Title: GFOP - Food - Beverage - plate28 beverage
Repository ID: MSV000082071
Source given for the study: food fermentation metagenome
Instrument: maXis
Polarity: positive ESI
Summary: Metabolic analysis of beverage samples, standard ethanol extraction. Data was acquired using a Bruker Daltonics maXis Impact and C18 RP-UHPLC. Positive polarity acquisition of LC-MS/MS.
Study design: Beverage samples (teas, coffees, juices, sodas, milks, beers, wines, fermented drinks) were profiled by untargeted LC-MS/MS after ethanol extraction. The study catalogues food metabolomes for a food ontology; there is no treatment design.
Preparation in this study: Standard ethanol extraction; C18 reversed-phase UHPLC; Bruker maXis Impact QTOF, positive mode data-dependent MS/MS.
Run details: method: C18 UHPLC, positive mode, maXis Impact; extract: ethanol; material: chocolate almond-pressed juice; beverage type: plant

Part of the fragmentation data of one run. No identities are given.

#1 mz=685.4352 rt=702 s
684.4452 5
685.4366 100
685.5392 29

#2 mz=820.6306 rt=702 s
820.6268 100

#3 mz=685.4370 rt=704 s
685.4368 100

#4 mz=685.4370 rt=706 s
685.4371 100

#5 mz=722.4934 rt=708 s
495.2671 21
496.2717 7
551.3301 26
552.3344 8
607.3925 22
608.3965 10
663.4541 17
664.4583 8
685.4371 100
686.4404 26

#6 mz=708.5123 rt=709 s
439.2076 11
495.2667 75
496.2734 29
551.3303 100
552.3316 26
607.3938 86
608.3958 43
609.3945 11
663.4557 63
664.4581 32

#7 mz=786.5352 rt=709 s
123.0917 10
124.0875 100
125.0836 35
126.0804 4
128.1047 6
495.2696 4
551.3351 5
607.3925 7
608.3994 3
663.4535 8

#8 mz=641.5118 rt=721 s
283.2604 6
311.2968 4
312.2999 5
638.6042 6
641.5104 100

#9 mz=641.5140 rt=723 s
283.2636 26
311.2941 11
312.2936 7
638.6238 5
639.4058 7
641.5124 100

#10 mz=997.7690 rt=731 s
381.2588 5
382.2652 2
699.5084 3
701.5204 2
715.5127 5
995.7557 71
997.7697 100

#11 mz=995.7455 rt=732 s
381.2606 4
382.2638 2
699.5219 2
700.5169 3
715.5172 5
716.5171 3
995.7538 100

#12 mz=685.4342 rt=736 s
683.4178 2
683.6251 3
685.4377 100

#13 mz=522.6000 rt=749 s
521.3200 5
522.5996 100

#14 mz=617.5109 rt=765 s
540.0071 44
558.0232 23
617.5130 100

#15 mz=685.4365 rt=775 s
223.0960 4
685.4346 100

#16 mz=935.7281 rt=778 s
319.2276 4
603.5409 2
637.4753 5
638.4868 3
639.4988 5
640.4995 4
653.4755 4
654.4802 2
933.7173 76
935.7306 100

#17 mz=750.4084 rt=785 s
365.1023 2
693.3484 2
709.3815 100
710.3859 50
711.3798 52
712.3854 14
713.3926 3
750.4096 1

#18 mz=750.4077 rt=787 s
365.1032 5
366.1107 1
693.3536 1
709.3815 100
710.3849 45
711.3827 48
712.3831 13
713.3865 4

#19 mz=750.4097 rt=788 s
365.1063 5
693.3406 2
709.3831 100
710.3840 44
711.3822 57
712.3822 16
713.3871 4

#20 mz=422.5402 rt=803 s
112.9922 23
131.0018 97
149.0108 100
167.0235 52
309.9586 17
393.9719 27

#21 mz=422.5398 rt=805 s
58.9618 15
131.0020 56
149.0124 100
167.0247 25
353.9626 15
393.9673 28
415.9671 15
